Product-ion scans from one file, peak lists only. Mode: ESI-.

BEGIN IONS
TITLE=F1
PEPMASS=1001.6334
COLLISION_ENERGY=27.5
79.9559 7
96.9587 100
END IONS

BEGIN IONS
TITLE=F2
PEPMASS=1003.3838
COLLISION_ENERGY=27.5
148.0392 17
149.0477 5
150.0549 17
161.0475 6
164.0342 4
173.0345 10
174.0425 15
175.0503 7
175.0637 3
189.0663 11
190.0739 19
217.0981 3
231.0769 16
232.0850 28
233.0931 6
243.0784 4
244.0863 8
245.0913 4
285.0889 4
286.0962 7
315.1353 10
340.1301 5
398.1720 14
410.1724 5
452.1817 5
470.1935 54
561.2373 3
615.2465 6
633.2573 100
END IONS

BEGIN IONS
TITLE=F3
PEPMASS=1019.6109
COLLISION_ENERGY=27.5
78.9576 11
140.0107 5
214.0480 6
259.2433 7
303.2330 100
500.2785 73
END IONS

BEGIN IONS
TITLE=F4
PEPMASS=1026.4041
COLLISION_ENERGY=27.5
85.0280 100
103.0386 72
171.0653 36
238.8978 15
375.2571 17
407.0822 16
529.2006 19
540.1130 17
807.1841 16
975.9341 18
END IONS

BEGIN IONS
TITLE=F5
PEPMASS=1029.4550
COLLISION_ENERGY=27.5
73.0281 100
83.0123 28
85.0281 8
89.0229 19
101.0231 100
107.0489 5
113.0229 35
119.0334 17
125.0229 4
131.0338 14
143.0340 12
149.0445 29
161.0444 40
203.0558 7
205.1226 31
221.0658 22
406.1489 4
849.6458 4
END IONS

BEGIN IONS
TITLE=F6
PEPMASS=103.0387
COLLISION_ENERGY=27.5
59.0124 100
103.0387 14
END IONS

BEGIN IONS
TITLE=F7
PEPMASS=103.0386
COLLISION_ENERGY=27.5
59.0124 100
103.0387 14
END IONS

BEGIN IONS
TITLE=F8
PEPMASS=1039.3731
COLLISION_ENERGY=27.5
73.0280 18
83.0123 7
85.0280 22
87.0074 11
89.0229 65
97.0285 4
101.0230 69
113.0230 38
119.0335 28
125.0231 9
131.0336 8
139.0374 4
143.0341 10
161.0445 12
179.0553 24
221.0663 51
305.1585 4
316.3238 3
383.1204 15
449.2016 5
467.2147 12
493.7419 3
611.2529 6
629.2661 7
935.3604 84
953.3724 84
995.3835 100
END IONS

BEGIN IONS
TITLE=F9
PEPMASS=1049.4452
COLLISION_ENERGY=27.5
85.0281 100
103.0387 76
171.0654 31
189.0760 4
END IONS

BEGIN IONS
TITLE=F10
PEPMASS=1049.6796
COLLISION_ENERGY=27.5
78.9576 14
168.0422 4
224.0691 9
255.2330 100
480.3099 83
554.3442 4
END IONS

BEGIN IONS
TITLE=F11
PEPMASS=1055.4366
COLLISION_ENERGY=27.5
148.0391 12
150.0551 13
161.0471 4
173.0349 6
174.0422 14
175.0504 4
175.0633 4
189.0668 5
190.0739 15
231.0775 17
232.0850 21
233.0929 5
242.0822 3
244.0855 6
245.0939 4
286.0963 7
315.1359 8
340.1300 4
398.1719 13
410.1711 6
428.1833 3
452.1822 7
470.1933 43
615.2473 4
633.2573 100
END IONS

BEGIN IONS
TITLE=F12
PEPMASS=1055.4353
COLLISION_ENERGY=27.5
127.8548 10
150.0549 16
164.0349 9
174.0439 15
187.2184 9
190.0742 32
231.0769 23
232.0856 28
237.0895 9
470.1933 52
633.2555 100
634.2607 21
635.2686 11
END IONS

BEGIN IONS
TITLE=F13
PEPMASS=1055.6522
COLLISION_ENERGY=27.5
89.0228 4
101.0231 6
253.0927 26
279.2329 100
303.2330 84
END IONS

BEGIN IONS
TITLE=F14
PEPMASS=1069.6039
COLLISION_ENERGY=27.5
78.9576 7
242.0796 4
277.2173 100
502.2943 87
552.2892 3
END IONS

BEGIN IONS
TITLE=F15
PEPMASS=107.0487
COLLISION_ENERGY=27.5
59.0123 1
65.0130 1
65.9970 1
95.0486 1
107.0489 100
END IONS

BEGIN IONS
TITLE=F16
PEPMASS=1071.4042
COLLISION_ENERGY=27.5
107.0489 85
130.0861 18
151.0390 19
257.1870 100
355.1035 10
627.3157 5
END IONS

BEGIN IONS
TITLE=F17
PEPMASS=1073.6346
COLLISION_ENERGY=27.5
78.9575 4
279.2329 100
504.3098 71
554.3019 3
END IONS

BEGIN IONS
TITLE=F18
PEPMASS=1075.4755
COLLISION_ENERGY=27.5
79.0538 11
83.0124 30
83.0487 17
85.0281 21
87.0073 10
89.0230 23
95.0124 5
99.0075 5
101.0230 98
109.0281 10
111.0438 6
113.0230 44
119.0336 10
121.0648 9
123.0804 5
125.0231 6
125.0595 7
131.0338 8
135.0804 6
137.0958 8
143.0340 11
149.0445 11
149.0960 17
152.0834 5
153.0909 9
161.0445 32
165.0910 6
179.1067 4
203.0550 5
213.1278 7
231.1387 45
271.1705 58
289.1812 43
433.2231 20
451.2342 28
493.2446 100
END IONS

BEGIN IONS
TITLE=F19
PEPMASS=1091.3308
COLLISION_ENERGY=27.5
85.0281 4
89.0229 22
101.0229 18
113.0232 11
119.0489 100
135.0291 4
143.0341 5
161.0447 8
163.0392 28
179.0556 15
221.0664 26
374.7964 3
383.1204 11
444.9870 4
545.1734 7
652.4671 3
973.3047 51
1091.3315 71
END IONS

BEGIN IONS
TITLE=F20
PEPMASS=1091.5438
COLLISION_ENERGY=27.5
79.0538 8
83.0122 27
83.0488 17
85.0280 25
89.0231 16
99.0075 5
101.0231 95
109.0287 8
113.0231 44
119.0341 9
131.0337 6
135.0807 5
143.0336 10
149.0435 10
149.0957 10
153.0898 9
161.0449 27
203.0555 6
218.7624 6
231.1386 28
271.1705 36
289.1805 31
324.2471 6
433.2250 17
451.2338 20
467.2997 27
493.2451 100
509.3145 23
END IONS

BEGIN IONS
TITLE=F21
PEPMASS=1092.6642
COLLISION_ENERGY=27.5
78.9576 22
152.9946 5
168.0425 4
224.0690 14
277.2164 5
279.2331 100
303.2326 12
504.3102 96
528.3094 36
END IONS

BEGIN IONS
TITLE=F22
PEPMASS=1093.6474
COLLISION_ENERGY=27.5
78.9576 6
242.0794 3
277.2172 100
502.2943 78
END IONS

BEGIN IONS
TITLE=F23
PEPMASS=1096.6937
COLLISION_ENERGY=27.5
78.9575 6
181.9689 7
222.1924 5
256.1926 6
281.2485 100
307.3026 6
506.3256 56
647.1929 7
946.4658 7
END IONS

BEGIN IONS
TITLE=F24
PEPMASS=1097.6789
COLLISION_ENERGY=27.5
78.9575 5
279.2330 100
504.3100 65
528.3093 4
END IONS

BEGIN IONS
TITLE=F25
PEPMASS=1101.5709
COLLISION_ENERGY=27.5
119.0489 100
163.0390 90
367.1035 11
485.1303 39
END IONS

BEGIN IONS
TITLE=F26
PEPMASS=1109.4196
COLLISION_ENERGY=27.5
119.0489 100
130.0861 19
163.0390 89
271.2028 92
367.1035 22
END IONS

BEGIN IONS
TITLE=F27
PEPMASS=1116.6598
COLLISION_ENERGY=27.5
78.9576 16
152.9944 4
168.0421 4
224.0695 6
242.0803 4
259.2431 4
277.2181 5
303.2328 40
528.3099 100
END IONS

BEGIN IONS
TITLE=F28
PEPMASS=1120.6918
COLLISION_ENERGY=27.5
78.9576 5
281.2486 100
506.3252 64
END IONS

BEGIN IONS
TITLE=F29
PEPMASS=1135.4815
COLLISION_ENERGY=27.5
85.0280 100
103.0387 76
171.0653 34
189.0763 4
END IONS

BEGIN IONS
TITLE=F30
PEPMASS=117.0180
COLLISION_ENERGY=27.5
73.0280 100
99.0074 9
117.0180 18
END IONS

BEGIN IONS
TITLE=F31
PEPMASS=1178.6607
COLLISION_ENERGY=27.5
140.0109 3
214.0481 4
303.2330 100
500.2783 60
END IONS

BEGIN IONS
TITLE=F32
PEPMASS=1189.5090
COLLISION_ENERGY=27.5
136.0756 5
215.0825 5
215.1186 19
241.0980 56
259.1090 9
285.0887 10
303.0988 32
391.1666 4
452.1823 5
466.1616 5
470.1939 20
633.2572 100
END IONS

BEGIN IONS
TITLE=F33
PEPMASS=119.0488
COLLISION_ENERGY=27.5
55.0175 7
59.0124 87
71.0124 100
72.9916 4
73.0280 10
83.0123 7
89.0229 5
101.0230 8
101.9226 4
119.0489 92
END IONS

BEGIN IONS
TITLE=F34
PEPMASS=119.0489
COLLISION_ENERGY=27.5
55.0176 5
59.0124 68
71.0124 70
72.9915 3
73.0280 6
83.0123 3
89.0229 5
93.0331 4
101.0229 5
101.9226 4
119.0489 100
END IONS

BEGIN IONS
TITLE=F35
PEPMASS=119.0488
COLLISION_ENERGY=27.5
55.0175 5
59.0124 86
71.0124 100
72.9917 4
73.0281 5
83.0124 5
89.0231 6
93.0331 3
101.0230 6
101.9227 3
119.0489 89
END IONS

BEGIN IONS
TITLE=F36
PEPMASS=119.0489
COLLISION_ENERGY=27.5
55.0175 1
59.0124 12
71.0124 13
73.0281 1
89.0228 1
93.0331 3
98.9363 1
101.0232 1
119.0489 100
END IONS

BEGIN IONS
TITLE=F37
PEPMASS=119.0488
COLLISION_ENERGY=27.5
55.0174 1
59.0124 22
71.0124 25
72.9917 1
73.0281 2
83.0122 1
89.0230 2
91.0539 1
93.0333 3
101.0229 2
101.9228 1
119.0489 100
END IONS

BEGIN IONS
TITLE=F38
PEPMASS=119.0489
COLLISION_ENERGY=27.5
55.0175 5
59.0124 68
61.9869 8
71.0124 82
72.9916 2
73.0281 7
83.0124 4
89.0231 4
93.0331 3
101.0231 6
101.9226 4
119.0489 100
END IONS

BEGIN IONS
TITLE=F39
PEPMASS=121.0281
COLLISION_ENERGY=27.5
62.0470 1
68.9707 1
93.0333 3
121.0282 100
END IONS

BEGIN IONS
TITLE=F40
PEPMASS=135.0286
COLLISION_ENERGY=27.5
59.0124 10
71.0124 4
72.9917 15
75.0073 100
89.0229 10
135.0288 38
END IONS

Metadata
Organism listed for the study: Physcomitrium patens
Instrument: Q Exactive
Study: Reference metabolome of Physcomitrium patens, several tissues, redundant spectra removed
